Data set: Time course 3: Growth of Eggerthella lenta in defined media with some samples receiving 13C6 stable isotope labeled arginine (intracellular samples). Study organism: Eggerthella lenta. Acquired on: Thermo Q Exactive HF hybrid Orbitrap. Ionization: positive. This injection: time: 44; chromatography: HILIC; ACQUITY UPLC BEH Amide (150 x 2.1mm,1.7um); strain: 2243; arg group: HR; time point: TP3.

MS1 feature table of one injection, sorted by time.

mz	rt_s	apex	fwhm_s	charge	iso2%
198.1600	319	7.5e4	32	-	-
217.0981	320	7.1e4	22	-	-
214.1508	320	1.4e5	4	-	-
148.0428	320	7.8e4	7	-	-
61.0399	321	3.6e5	17	-	-
214.0339	321	3.4e5	8	-	-
60.0640	321	3.2e5	43	-	-
196.1616	321	2.3e5	9	-	-
214.1436	321	2.0e5	11	-	-
120.1036	321	2.0e5	63	-	-
182.9763	321	1.2e5	9	-	-
96.9612	321	7.5e4	25	-	-
78.0423	321	5.2e4	5	-	-
143.1180	321	5.1e4	32	-	-
109.5217	321	4.9e4	7	-	-
182.9398	321	4.5e4	19	-	-
184.1815	321	4.4e4	14	-	-
196.1592	322	2.1e5	77	-	-
606.3699	322	6.0e4	25	2	-
254.2234	322	5.8e4	88	-	-
196.1522	322	4.6e4	6	-	-
214.0296	323	2.6e5	6	-	-
302.1966	323	2.1e5	4	-	-
183.9847	323	5.9e4	6	-	-
214.2104	323	4.4e4	5	-	-
258.1704	324	3.5e5	3	-	-
143.9593	324	3.2e5	12	-	-
289.1580	324	6.5e4	5	-	-
127.0868	324	5.2e4	36	-	-
214.1224	325	7.3e4	6	-	-
98.9842	325	4.9e4	4	-	-
127.0728	326	5.6e5	4	-	-
293.1911	326	1.7e5	4	-	-
214.9714	326	1.6e5	7	-	-
213.2133	326	1.6e5	4	-	-
130.0501	326	9.3e4	84	-	-
214.1269	326	7.2e4	18	-	-
233.1220	326	6.3e4	54	-	-
78.0422	326	5.0e4	3	-	-
214.0637	326	1.0e5	6	-	-
226.0903	326	7.7e4	6	-	-
214.0483	326	6.1e4	9	-	-
158.0239	327	1.3e5	9	-	-
117.1023	328	1.2e5	31	-	-
84.0445	328	6.3e4	36	-	-
106.0499	328	5.3e4	3	-	-
214.1499	328	2.1e5	5	-	-
150.0585	328	2.0e5	96	-	-
196.1796	328	1.9e5	18	-	-
127.0585	328	1.9e5	8	-	-
126.0551	328	1.6e5	12	-	-
134.0813	328	1.1e5	3	-	-
198.1954	328	9.5e4	11	-	-
198.1959	328	8.1e4	20	-	-
142.0040	329	1.7e5	11	-	-
215.1051	329	1.2e5	15	-	-
128.0619	329	7.0e4	7	-	-
99.0554	329	5.4e4	7	-	-
76.0758	329	2.9e5	5	-	-
102.0551	329	9.3e4	32	-	-
214.0548	329	9.1e4	8	-	-
214.1325	329	6.2e4	7	-	-
215.0353	329	4.6e4	29	-	-
197.1679	330	1.1e5	14	-	-
130.1090	330	6.9e4	3	-	-
218.0912	330	6.1e4	100	-	-
77.0390	331	6.9e5	8	-	-
371.3163	332	7.0e4	12	-	-
106.0499	332	4.9e4	6	-	-
174.1130	332	4.6e4	20	-	-
293.1913	332	1.5e5	4	-	-
306.1914	332	1.1e5	3	-	-
182.9756	332	8.7e4	6	-	-
121.0650	332	6.6e4	14	-	-
90.0914	333	1.2e5	2	-	-
213.2077	333	1.1e5	11	-	-
217.0981	333	7.4e4	86	-	-
196.1524	333	6.0e4	9	-	-
378.3242	333	4.9e4	5	-	-
140.9667	333	4.5e4	8	-	-
89.0598	334	6.5e4	88	-	-
120.0657	335	2.7e5	102	-	-
197.1684	335	9.6e4	6	-	-
196.1562	335	8.2e4	6	-	-
214.0527	335	6.2e4	4	-	-
146.0967	335	5.0e4	3	-	-
343.2121	335	4.7e4	29	-	-
133.0320	335	4.5e4	9	-	-
77.0390	335	6.6e5	4	-	-
73.0762	335	2.0e5	5	-	-
434.7810	335	1.3e5	4	2	-
392.2467	335	6.4e4	38	-	-
112.0758	335	4.8e4	11	-	-
73.0649	336	2.6e5	15	-	-
146.1178	336	9.6e4	5	-	-
214.0478	336	6.5e4	12	-	-
210.1243	336	5.6e4	2	-	-
215.1508	336	4.4e4	26	-	-
76.0781	337	4.4e5	3	-	-
182.9762	337	8.2e4	22	-	-
138.1142	337	4.5e4	45	-	-
60.0446	337	5.5e5	10	-	-
214.0705	337	3.6e5	15	-	-
214.0639	337	1.4e5	6	-	-
74.0714	337	9.1e4	3	-	-
196.1525	337	7.0e4	3	-	-
78.0423	337	5.1e4	17	-	-
74.0786	338	5.1e5	2	-	-
214.1123	338	2.1e5	16	-	-
215.1047	338	1.1e5	5	-	-
148.0429	339	1.9e5	27	-	-
218.1536	339	5.3e4	49	-	-
99.0137	339	5.2e4	6	-	-
196.1865	339	4.9e4	8	-	-
139.9989	339	4.6e4	15	-	-
70.0653	339	3.4e5	15	1	-
214.0307	339	3.2e5	14	-	-
196.1206	339	6.7e4	6	-	-
106.0499	339	4.8e4	6	-	-
134.1111	340	6.0e5	4	-	-
60.0640	340	3.5e5	15	-	-
196.1803	340	2.1e5	45	-	-
142.0040	340	1.9e5	38	-	-
112.0870	340	1.6e5	4	-	-
136.1115	340	1.3e5	4	-	-
256.1004	340	1.1e5	4	-	-
116.1005	340	5.8e4	4	-	-
214.1297	340	5.6e4	9	-	-
61.0399	341	2.5e5	10	-	-
214.1499	341	2.4e5	4	-	-
313.1436	341	6.0e4	84	-	-
72.0811	341	6.6e5	5	-	-
214.0672	341	2.8e5	4	-	-
99.0137	341	6.3e4	2	-	-
104.1071	342	5.9e5	4	-	-
285.2017	342	2.1e5	3	-	-
73.0762	342	2.0e5	4	-	-
196.1515	342	5.9e4	10	-	-
209.9459	342	4.4e4	3	-	-
214.0635	343	1.7e5	6	-	-
231.1030	343	6.3e4	22	-	-
159.0267	343	4.9e4	9	-	-
60.0446	344	4.5e5	5	-	-
200.0744	344	6.8e4	30	-	-
576.3700	345	6.0e4	7	-	-
112.0506	345	4.9e4	3	-	-
241.2041	345	4.8e5	4	2	-
197.1679	345	9.6e4	8	-	-
267.1743	345	7.5e4	4	-	-
214.1396	345	5.3e4	8	-	-
213.9673	345	4.5e4	17	-	-
90.0915	346	1.6e5	4	-	-
214.0604	346	1.1e5	7	-	-
266.1532	346	9.7e4	4	-	-
226.0904	346	5.3e4	14	-	-
214.0417	346	5.1e4	4	-	-
213.2131	347	1.4e5	6	-	-
214.1262	347	7.1e4	7	-	-
140.9961	347	1.6e5	25	-	-
99.0136	347	5.8e4	6	-	-
134.1177	348	7.1e5	40	-	-
198.1814	348	2.0e5	3	-	-
214.1226	348	8.5e4	15	-	-
214.0705	349	2.8e5	4	-	-
70.0653	349	2.6e5	23	-	-
198.1770	349	2.4e5	5	-	-
152.0708	349	1.0e5	5	-	-
196.1520	349	7.0e4	14	-	-
196.1212	349	6.6e4	5	-	-
98.5122	350	5.5e5	10	-	-
162.1127	350	4.9e5	6	1	-
60.0446	350	4.7e5	29	-	-
100.9322	350	1.0e5	10	-	-
197.1683	350	9.4e4	10	-	-
195.1233	350	6.1e4	41	-	-
215.1046	350	1.0e5	8	-	-
198.1957	350	6.9e4	7	-	-
446.2600	350	6.6e4	5	-	-
119.0855	350	4.8e4	3	-	-
196.1179	351	6.2e4	14	-	-
77.0374	352	9.0e4	6	-	-
214.1338	352	5.2e4	10	-	-
214.1445	352	2.3e5	9	-	-
196.1615	352	2.2e5	32	-	-
105.0449	352	1.8e5	180	-	-
222.1490	352	7.4e4	5	-	-
294.1735	352	5.6e4	29	-	-
214.0535	352	4.5e4	9	-	-
215.1052	353	1.0e5	4	-	-
402.2338	353	9.0e4	6	-	-
214.0412	353	5.2e4	9	-	-
584.3571	353	4.4e4	32	-	-
358.2076	353	1.4e5	6	-	-
214.1516	353	9.2e4	8	-	-
240.2069	353	6.8e4	23	-	-
182.9948	353	5.7e4	15	-	-
343.2122	354	4.6e4	80	-	-
112.0507	355	7.3e4	4	-	-
231.1030	355	5.3e4	5	-	-
161.0923	356	9.8e4	3	-	-
